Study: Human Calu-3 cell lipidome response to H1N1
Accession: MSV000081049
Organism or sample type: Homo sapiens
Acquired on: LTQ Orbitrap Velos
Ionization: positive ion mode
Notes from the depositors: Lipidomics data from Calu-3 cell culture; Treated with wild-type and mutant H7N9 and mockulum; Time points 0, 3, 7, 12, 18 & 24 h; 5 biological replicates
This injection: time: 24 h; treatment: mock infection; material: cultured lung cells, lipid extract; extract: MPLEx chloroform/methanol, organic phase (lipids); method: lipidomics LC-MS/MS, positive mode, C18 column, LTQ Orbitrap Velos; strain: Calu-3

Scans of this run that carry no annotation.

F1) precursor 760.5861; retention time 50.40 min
+++ (over 40%):
183.9850
+ (up to 10%):
185.0710 186.0034 343.1960 476.3520 478.5537 495.3918 503.1891 505.1263 561.3188 619.5469 637.5483 662.4813 701.4208

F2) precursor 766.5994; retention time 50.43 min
+++ (over 40%):
183.9800
++ (10 to 40%):
668.4958
+ (up to 10%):
185.0518 186.0854 293.1783 525.3300 544.1958 625.6924 637.9627 706.6577 707.5662 708.8502 748.4269 749.6780

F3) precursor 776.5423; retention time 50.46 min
+++ (over 40%):
184.0960 591.6455 758.6377
++ (10 to 40%):
353.2191 363.3911 506.2447 592.4869 635.5765 653.8434 678.5980
+ (up to 10%):
255.2312 392.3241

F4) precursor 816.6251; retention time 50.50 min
+++ (over 40%):
184.1298 798.7188
++ (10 to 40%):
476.3957 519.3512 563.1003 725.7607 727.4282 787.5366 797.3483
+ (up to 10%):
447.8940 477.3384 718.8336

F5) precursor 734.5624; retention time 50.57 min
+++ (over 40%):
183.9906
++ (10 to 40%):
184.9057 185.9813
+ (up to 10%):
496.4332

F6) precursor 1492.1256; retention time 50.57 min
+++ (over 40%):
732.5931 733.5869 758.6111 759.6154
++ (10 to 40%):
734.5770 746.6115 747.5743 760.6003 772.6074 773.5985
+ (up to 10%):
916.6278 942.6298 1432.0496 1433.1469

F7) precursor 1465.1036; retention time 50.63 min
+++ (over 40%):
732.5723 733.5775
++ (10 to 40%):
746.5995
+ (up to 10%):
705.9039 706.6879 747.6652 758.6639 759.6851 915.6587 916.6467 941.6324 942.7021 1405.0588 1406.1527

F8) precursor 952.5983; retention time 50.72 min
+++ (over 40%):
628.7566
++ (10 to 40%):
264.3316 353.0888 610.6984 612.5293 639.7351 709.5920 732.5471 769.4683 786.4702 895.7339 917.8160
+ (up to 10%):
893.9082 933.7443

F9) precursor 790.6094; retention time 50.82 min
+++ (over 40%):
184.0480 692.6177
++ (10 to 40%):
488.5723 506.7553 610.6431 772.8398
+ (up to 10%):
370.4117 524.5660 607.6320 612.5348

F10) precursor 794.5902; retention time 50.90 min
+++ (over 40%):
184.0905 611.4557 614.6373 632.7698 707.5709 735.6068
++ (10 to 40%):
487.2733 538.2548 662.3123
+ (up to 10%):
478.3524 776.9532

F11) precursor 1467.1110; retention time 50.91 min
+++ (over 40%):
732.5795 733.5886 734.5929
++ (10 to 40%):
706.4756 707.6471 747.6455 748.6355 759.6686 760.6760 1407.0776
+ (up to 10%):
708.5683 735.6949 746.6182 916.7642

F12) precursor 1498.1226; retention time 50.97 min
+++ (over 40%):
732.5565 766.5983
++ (10 to 40%):
740.5760 758.6050
+ (up to 10%):
716.6829 739.9641 746.5374 754.6747 772.5955 780.6162 782.6377 915.7133 949.7659 1439.1587

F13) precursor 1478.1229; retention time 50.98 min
+++ (over 40%):
720.5964 758.6309
++ (10 to 40%):
734.5826 772.6111
+ (up to 10%):
718.5949 719.6797 732.6544 746.7515 759.6830 760.7313 941.6295 942.6552 943.6713 1419.0272

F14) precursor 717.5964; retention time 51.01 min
+++ (over 40%):
183.9769 376.1995 377.3425 378.0365 700.6152
++ (10 to 40%):
198.0117 233.1290 253.1501 296.1316 508.1810
+ (up to 10%):
621.5653

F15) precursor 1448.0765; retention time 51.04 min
+++ (over 40%):
690.5446 716.5594 732.5616 758.6180
++ (10 to 40%):
704.6510 730.6335 742.5505 772.7300 915.6921 941.5906 1388.9515
+ (up to 10%):
746.7129 873.6322 899.7356

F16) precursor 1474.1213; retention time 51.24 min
+++ (over 40%):
716.6456 717.6378 758.6228 941.6941
++ (10 to 40%):
742.6501 759.6216 772.7225
+ (up to 10%):
715.7842 730.6395 731.6840 732.6018 773.6801 942.7192 1416.1799

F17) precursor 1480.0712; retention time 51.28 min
+++ (over 40%):
720.5782 721.6096 758.5878 759.6097
++ (10 to 40%):
722.6090 734.7150 735.6504 760.6031 773.7155
+ (up to 10%):
549.6157 772.6738 941.9027 942.7046 1420.1367

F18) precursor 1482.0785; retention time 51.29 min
+++ (over 40%):
721.6617 722.6885 759.6138 760.7850
++ (10 to 40%):
716.6890 720.5862 723.6796 736.7170 758.7770 761.7561 762.6877 766.7433 773.5564 1227.0732

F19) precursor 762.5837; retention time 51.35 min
+++ (over 40%):
184.0733
++ (10 to 40%):
185.0770 186.0777
+ (up to 10%):
104.1072 124.9999 127.0043 187.0813

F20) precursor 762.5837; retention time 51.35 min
+++ (over 40%):
184.0109
++ (10 to 40%):
184.9646 186.1504 744.7566
+ (up to 10%):
187.1235 480.4628 506.4103 510.5220 577.5624 621.4675 664.4642 665.7216 703.5687 745.6202

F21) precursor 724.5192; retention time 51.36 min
+++ (over 40%):
364.2302 365.2912 626.5129 706.6045
++ (10 to 40%):
184.0895 359.2835 360.2957 361.3271 366.3435 583.8859 600.5623 664.2661 682.2999
+ (up to 10%):
440.4484

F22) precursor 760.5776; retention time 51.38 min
+++ (over 40%):
183.9633
++ (10 to 40%):
184.9909 186.0014
+ (up to 10%):
498.5322 503.4432

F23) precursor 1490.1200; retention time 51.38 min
+++ (over 40%):
732.5598 758.5686
++ (10 to 40%):
746.5559 772.5819
+ (up to 10%):
730.6449 733.3341 759.5916 843.7911 915.7230 941.6918 1430.0935 1431.0745

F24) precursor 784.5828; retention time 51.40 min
+++ (over 40%):
184.0872
++ (10 to 40%):
185.0038 345.2357 724.9532
+ (up to 10%):
457.3803 546.5643 601.6049 643.5367 725.6025 766.8750

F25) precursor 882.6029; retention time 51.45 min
+++ (over 40%):
308.0325 822.4935 865.8304
++ (10 to 40%):
370.2688 418.9599 599.8425 625.3999 862.4644
+ (up to 10%):
215.9229 560.6322 582.5327

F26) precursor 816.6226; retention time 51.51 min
+++ (over 40%):
631.7156 718.6075
++ (10 to 40%):
184.1436 757.5236
+ (up to 10%):
377.4399 504.5002 629.7716 630.6567 632.5070 633.6168 661.6696 726.3854 758.6786 772.6049

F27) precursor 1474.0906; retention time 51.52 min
+++ (over 40%):
716.5591 758.6486
++ (10 to 40%):
714.4768 715.5814 732.5549 742.6553 746.7027 759.7483 772.6456 1415.1292
+ (up to 10%):
730.6505 773.4448 899.7970 941.5896

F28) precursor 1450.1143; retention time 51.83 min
+++ (over 40%):
690.6155 691.6172 758.6147 759.6442
++ (10 to 40%):
692.6047 704.6259 705.6511 760.6382 772.6724 773.6329
+ (up to 10%):
941.7905 942.6633 1390.0831 1391.1375

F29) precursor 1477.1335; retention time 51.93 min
+++ (over 40%):
690.6119 691.6169 692.6061 784.6923 785.6438 786.6356
++ (10 to 40%):
693.5818 705.5854 787.6135 799.6592 800.6444
+ (up to 10%):
798.6322 968.6981 969.7677

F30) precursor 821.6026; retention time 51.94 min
+++ (over 40%):
184.0730
++ (10 to 40%):
185.0767 638.4282 765.3854
+ (up to 10%):
92.9696 102.1079 113.9192 124.9999 171.0500 186.0773 205.1919 484.5480 709.3138 766.3953

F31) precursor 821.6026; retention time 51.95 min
+++ (over 40%):
638.5335 639.5656 762.6018 763.4933 765.4751 803.4891
++ (10 to 40%):
537.1672 542.3641 641.7201 659.4938 723.5255 766.5273 778.5591 804.8195

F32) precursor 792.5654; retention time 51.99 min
+++ (over 40%):
184.0263
++ (10 to 40%):
607.5759 651.5876
+ (up to 10%):
184.9702 186.0932 508.3896 551.5027 552.3776 605.7185 606.6261 650.4751 694.6099 733.5847

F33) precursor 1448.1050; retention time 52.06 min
+++ (over 40%):
690.5957 758.6022
++ (10 to 40%):
704.6409 772.5988
+ (up to 10%):
716.7583 732.6517 742.7961 759.8372 873.6888 941.6959 1389.1804

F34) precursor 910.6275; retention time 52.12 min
+++ (over 40%):
502.3334 850.5613
++ (10 to 40%):
504.4771 505.8063 602.5679 628.2075 851.4247 878.8573 893.1798
+ (up to 10%):
309.9298 442.4445 630.3662 823.5919 893.8235

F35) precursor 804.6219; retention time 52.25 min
+++ (over 40%):
761.5795
++ (10 to 40%):
184.0696 198.0769 310.1633 406.2637 479.2157 495.5011 503.4578 508.3618 520.2781 624.6460 762.3695 796.5645
+ (up to 10%):
339.2855

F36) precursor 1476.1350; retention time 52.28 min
+++ (over 40%):
692.6285 784.6096 785.6306
++ (10 to 40%):
690.5787 691.6188 717.5767 786.6952 798.6396 967.6696
+ (up to 10%):
706.6959 716.6028 758.5925 759.6393 799.6925

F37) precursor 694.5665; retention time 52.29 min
+++ (over 40%):
184.0733
++ (10 to 40%):
185.0769 186.0776
+ (up to 10%):
104.1072 124.9999

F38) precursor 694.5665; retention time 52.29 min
+++ (over 40%):
184.0128
++ (10 to 40%):
185.0831 186.0833
+ (up to 10%):
347.2010 373.2162 429.4373 452.5533 482.5774 511.4536 571.7103 635.0043 650.6549 651.5385 676.8685

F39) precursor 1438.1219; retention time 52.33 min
+++ (over 40%):
692.5815 746.6844
++ (10 to 40%):
691.5872 706.6064 747.7299 760.5873
+ (up to 10%):
690.5674 693.6854 704.7762 748.6457 762.7638 875.7251 929.6339 1379.1740

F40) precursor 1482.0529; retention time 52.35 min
+++ (over 40%):
692.6092 693.6166 790.6155 791.6424
++ (10 to 40%):
575.6072 576.4499 625.5376 626.5824 691.6874 716.6403 766.5892 767.6478 792.5697 804.6213

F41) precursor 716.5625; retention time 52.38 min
+++ (over 40%):
184.0207
++ (10 to 40%):
185.0560 576.5484
+ (up to 10%):
450.3730 476.4464 477.4344 504.4000 575.6165 657.6263 658.7164

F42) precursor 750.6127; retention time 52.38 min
+++ (over 40%):
184.0732
++ (10 to 40%):
185.0768 186.0775
+ (up to 10%):
95.0859 97.1014 109.1014 121.1012 125.0005 187.0814 361.2713 495.2925 497.3090 609.5250 652.4859

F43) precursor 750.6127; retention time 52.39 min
+++ (over 40%):
184.0932
++ (10 to 40%):
185.0888 186.0748 241.1697 383.2106 495.4017 498.2488 597.3890 652.4402 653.4994 690.4677 691.4197 712.5363 732.6720

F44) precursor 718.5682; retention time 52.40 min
+++ (over 40%):
184.0581
++ (10 to 40%):
185.0691 699.6339
+ (up to 10%):
186.0926 252.2986 270.9440 307.2634 377.1741 570.3820 637.6080 674.8977 675.6437 682.7438 700.5284

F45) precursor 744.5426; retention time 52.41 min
+++ (over 40%):
184.0682 647.4753
++ (10 to 40%):
184.8052 603.5732
+ (up to 10%):
186.0896 325.2645 339.3885 429.2527 463.3426 575.6957 602.5024 648.6057 700.3512 713.2446

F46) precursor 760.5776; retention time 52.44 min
+++ (over 40%):
183.9953
++ (10 to 40%):
185.0022 186.0774
+ (up to 10%):
496.4942 497.4413 498.4045

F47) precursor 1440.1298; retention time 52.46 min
+++ (over 40%):
692.5927 693.6039 746.6505 747.6347
++ (10 to 40%):
694.6133 707.6331 748.7131 761.6492 930.6816
+ (up to 10%):
706.6359 760.6892 762.6599 929.7609 1380.2489

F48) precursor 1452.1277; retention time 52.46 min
+++ (over 40%):
692.6724 693.6213 758.6201 759.6282
++ (10 to 40%):
694.6367 706.6683 707.6620 760.6228 772.6353 773.6489 942.6720
+ (up to 10%):
746.7217 941.6681 1392.1036

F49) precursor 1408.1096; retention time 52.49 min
+++ (over 40%):
692.6042 716.5701
++ (10 to 40%):
706.6233 730.7090
+ (up to 10%):
690.6340 691.7256 717.6587 718.7310 777.7675 801.7487 816.7002 875.7275 899.6775 1349.1052

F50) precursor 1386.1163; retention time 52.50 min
+++ (over 40%):
692.5778 693.5713
++ (10 to 40%):
694.5671 706.5917 707.5863 876.6796
+ (up to 10%):
695.5571 708.6483 778.6677 816.6820 875.6592 877.7185 1326.0848 1327.1462

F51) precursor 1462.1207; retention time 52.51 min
+++ (over 40%):
716.6025 746.6004
++ (10 to 40%):
730.6333 760.6116
+ (up to 10%):
692.6655 693.5725 715.9802 758.6681 768.5934 769.6328 770.7125 899.7604 929.6249 1403.2025

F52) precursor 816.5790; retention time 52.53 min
+++ (over 40%):
184.0094
++ (10 to 40%):
550.4230
+ (up to 10%):
308.1496 504.2537 506.3112 509.7224 532.2631 549.2464 552.5394 718.4816 757.5192 773.8127 792.0620

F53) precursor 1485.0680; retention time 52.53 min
+++ (over 40%):
601.5552 602.5527 742.5120 743.5694
++ (10 to 40%):
692.5840 792.7327 793.7007
+ (up to 10%):
693.6650 694.6440 706.6126 716.6062 768.6642 791.5807 806.6948

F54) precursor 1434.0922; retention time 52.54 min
+++ (over 40%):
692.5731 716.6064 717.6035 742.5939
++ (10 to 40%):
706.6469 718.5911
+ (up to 10%):
693.6050 730.6466 732.6670 744.6615 756.6892 875.7661 900.7496 1375.3833

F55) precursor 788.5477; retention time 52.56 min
+++ (over 40%):
603.7726 647.6217 745.6603
++ (10 to 40%):
184.1101 186.1291 503.3449 504.9251 506.3299 648.5809 690.5190 729.6597
+ (up to 10%):
181.2293 639.8391 665.8038

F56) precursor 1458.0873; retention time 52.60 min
+++ (over 40%):
692.5373 716.5537 742.5361 766.5863
++ (10 to 40%):
601.5459 756.6097 768.6689 780.6796
+ (up to 10%):
691.5493 706.7413 730.6650 875.6296 899.5961 1399.2723

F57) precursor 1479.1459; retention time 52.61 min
+++ (over 40%):
692.5627 693.5663 694.5916 785.6249 786.6366
++ (10 to 40%):
695.5829 732.5851 733.5787 746.6616 747.6082 784.5930 787.5997 799.6292 800.6298

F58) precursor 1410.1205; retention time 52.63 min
+++ (over 40%):
692.6097 693.6035 716.6089 717.6327
++ (10 to 40%):
694.6031 706.5959 707.6094 718.6073 731.6292
+ (up to 10%):
730.6467 732.7007 876.6505 900.6722 1351.1836

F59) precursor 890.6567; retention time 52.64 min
+++ (over 40%):
464.2444 831.5981
++ (10 to 40%):
439.1282 482.2147 546.5415 566.5170 666.8503 705.8131 746.5312 809.5787 830.6860 832.6910 834.6210
+ (up to 10%):
811.1458

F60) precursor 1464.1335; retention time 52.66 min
+++ (over 40%):
692.6058 716.6073 717.6116 746.6312 747.6134 772.5999
++ (10 to 40%):
706.6088 718.6836 732.6394 748.5945 786.7023 955.7007
+ (up to 10%):
730.6200 760.6625

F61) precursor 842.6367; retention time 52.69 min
+++ (over 40%):
184.0780 502.4225 657.7009 783.6820 824.6146
++ (10 to 40%):
478.1986 504.4124 587.6248 655.7182 658.4357 659.3641 742.1512 744.5625
+ (up to 10%):
510.4588

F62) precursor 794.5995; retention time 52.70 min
+++ (over 40%):
184.0167 735.6187
++ (10 to 40%):
185.0687 186.0703 653.5817
+ (up to 10%):
483.3522 611.5975 651.6620 652.5829 696.6229 736.5046

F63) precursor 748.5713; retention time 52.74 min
+++ (over 40%):
184.0731
++ (10 to 40%):
185.0767 385.2736
+ (up to 10%):
93.0701 95.0857 119.0855 125.0000 131.0853 186.0775 266.2841 359.2574 364.2610 748.5754

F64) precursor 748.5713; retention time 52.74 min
+++ (over 40%):
364.2264
++ (10 to 40%):
184.0031 385.2231 730.5514
+ (up to 10%):
184.9951 185.9699 266.2449 365.1562 388.3263 390.3309 563.5752 607.6752

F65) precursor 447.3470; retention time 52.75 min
+++ (over 40%):
141.0115 289.1109
++ (10 to 40%):
307.3421 330.2165 387.4536 401.3110
+ (up to 10%):
83.1056 99.1202 127.1141 222.8735 391.4220 397.4544 429.4269

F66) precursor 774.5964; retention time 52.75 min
+++ (over 40%):
183.9600
++ (10 to 40%):
184.9880 186.0517
+ (up to 10%):
387.2368 414.3340 416.2896 464.2304 505.3849 509.5403 524.5853 589.6489

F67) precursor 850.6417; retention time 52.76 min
+++ (over 40%):
665.5856 752.9181 763.6558 768.6455 790.8071 791.7676
++ (10 to 40%):
184.0579 262.0992 563.5193 566.2224 578.5297 683.6105 709.6007 832.5331

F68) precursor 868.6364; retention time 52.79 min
+++ (over 40%):
184.0519 683.8167 808.7617 809.5436
++ (10 to 40%):
305.9587 464.4388 490.4265 528.3457 564.4918 584.3638 612.3531 685.3544 824.7952 851.4812

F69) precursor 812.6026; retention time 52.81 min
+++ (over 40%):
183.9837 207.9341 725.5618
++ (10 to 40%):
185.0738 605.5698 627.6360 714.5897 753.6260
+ (up to 10%):
186.1940 454.4608 474.2985 548.3558 632.9514 645.6924

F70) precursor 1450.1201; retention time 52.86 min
+++ (over 40%):
692.6250 758.5930
++ (10 to 40%):
706.6154 772.6596
+ (up to 10%):
693.6967 716.7097 717.6722 718.7516 732.6819 733.6747 757.6331 875.6825 941.7706 1391.1580

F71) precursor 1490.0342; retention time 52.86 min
+++ (over 40%):
718.6418 719.5896 772.6000 773.6208
++ (10 to 40%):
601.5424 602.5513 717.6107 732.6105 742.5430 743.5707 748.5267 749.5225 774.6083 786.5995

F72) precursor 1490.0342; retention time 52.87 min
+++ (over 40%):
718.6388 772.6438 773.6583
++ (10 to 40%):
601.5582 716.6389 717.6283 732.7288 742.5181 748.5984 774.6482 786.6668 787.6959 955.7531
+ (up to 10%):
730.6986

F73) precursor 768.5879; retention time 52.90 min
+++ (over 40%):
184.0439 709.6501
++ (10 to 40%):
185.1357 585.5202 670.6420
+ (up to 10%):
186.1893 327.3424 393.3055 482.4782 483.2969 527.4013 528.5073 627.5221 750.7908

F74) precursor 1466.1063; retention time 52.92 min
+++ (over 40%):
692.5754 693.5892 772.6133 773.5994
++ (10 to 40%):
694.6389 718.5863 719.5805 720.6644 746.5642 747.6669 774.6990 786.6475 787.6221 956.6802

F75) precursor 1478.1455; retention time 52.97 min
+++ (over 40%):
692.5778 693.5947 718.6304 719.6038 784.5844 785.6144
++ (10 to 40%):
694.5884 706.6049 707.6976 758.6037 759.5553 786.6197 799.6451 1418.0892

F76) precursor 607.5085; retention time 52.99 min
+++ (over 40%):
265.2120 266.1867 267.2894 279.2794
++ (10 to 40%):
247.2522 248.2995 268.2270 269.2751 533.5839 551.3731 589.5921
+ (up to 10%):
135.0935 137.0229 311.2415

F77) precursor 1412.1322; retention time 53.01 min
+++ (over 40%):
692.5660 693.5919 718.5914 719.6024
++ (10 to 40%):
694.5839 706.6031 707.5879 720.6124 732.6205 733.6206 902.6809
+ (up to 10%):
876.7285 1352.2389 1353.1990

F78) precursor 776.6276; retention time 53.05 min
+++ (over 40%):
184.0732
++ (10 to 40%):
185.0768 186.0778
+ (up to 10%):
104.1070 115.9836 124.9997 187.0812 514.7520 567.2337 587.8732 635.5074 648.6631 662.4444 688.7819

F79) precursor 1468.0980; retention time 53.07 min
+++ (over 40%):
692.7468 693.6343 694.6965 718.6639 719.6796 720.6937 721.6265 747.6334 748.6793 773.7256 774.7809 775.7444
++ (10 to 40%):
695.6261 749.6558

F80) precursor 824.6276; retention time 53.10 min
+++ (over 40%):
639.6826 765.5999
++ (10 to 40%):
184.1149 283.2596 512.3203 641.8646
+ (up to 10%):
688.4635

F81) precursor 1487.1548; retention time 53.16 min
+++ (over 40%):
718.6138 719.6255 720.6872 767.6227 768.6028
++ (10 to 40%):
693.6055 721.6442 732.6077 733.6016 766.5811 769.5665 782.7046 793.6841 794.5798

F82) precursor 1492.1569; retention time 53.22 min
+++ (over 40%):
718.6262 719.6122 720.6222 773.6570 774.6542
++ (10 to 40%):
721.7284 732.6949 733.6609 772.6266 775.7361 787.7233 788.6932 957.7058 1432.9672

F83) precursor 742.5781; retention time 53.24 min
+++ (over 40%):
184.0260 682.5632
++ (10 to 40%):
683.5510
+ (up to 10%):
377.1922 476.2188 502.4590 536.6379 601.6926 681.7098 684.2640 720.3345

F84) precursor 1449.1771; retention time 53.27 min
+++ (over 40%):
718.6240 731.6178 901.6338
++ (10 to 40%):
732.6830
+ (up to 10%):
706.5984 716.6060 717.6724 719.6683 730.6812 733.6985 744.6617 745.6540 914.7031 1390.0564

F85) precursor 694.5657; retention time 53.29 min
+++ (over 40%):
184.0732
++ (10 to 40%):
185.0768 186.0775
+ (up to 10%):
125.0000 570.5206

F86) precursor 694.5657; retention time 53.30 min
+++ (over 40%):
570.6941 571.4912
++ (10 to 40%):
184.2310 685.1057
+ (up to 10%):
184.9996 288.0421 609.4530 678.6494

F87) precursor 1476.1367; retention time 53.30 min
+++ (over 40%):
718.6398 758.6148
++ (10 to 40%):
692.7299 732.6561 734.6039 742.5872 744.6387 772.6166 784.6016
+ (up to 10%):
719.5974 733.6560 756.5724 927.7772 941.8121

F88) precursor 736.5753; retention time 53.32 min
+++ (over 40%):
183.9769 185.0913 612.5979
++ (10 to 40%):
500.3713 533.4852 582.5444 709.3577
+ (up to 10%):
317.6786 466.8879 549.5084 553.2520 590.6251 717.7128 727.3365

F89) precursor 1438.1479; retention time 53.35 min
+++ (over 40%):
718.6392 719.6320
++ (10 to 40%):
720.6180 732.6370 733.6686
+ (up to 10%):
734.6660 745.6951 803.7312 804.7949 901.7280 902.7556 903.6882 1378.0677 1379.2234

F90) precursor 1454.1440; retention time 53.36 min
+++ (over 40%):
718.6426 719.6195 734.6646 735.6129
++ (10 to 40%):
720.6133 733.6606 736.6223 748.6378 749.6083 918.6932
+ (up to 10%):
732.6222 917.6578 1394.1526 1395.1569

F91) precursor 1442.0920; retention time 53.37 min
+++ (over 40%):
184.0730
++ (10 to 40%):
185.0766 186.0781 1297.6403
+ (up to 10%):
201.8428 307.2439 423.1603 686.9423 691.1439 725.4258 841.8957 1042.7781 1268.9717 1294.6746
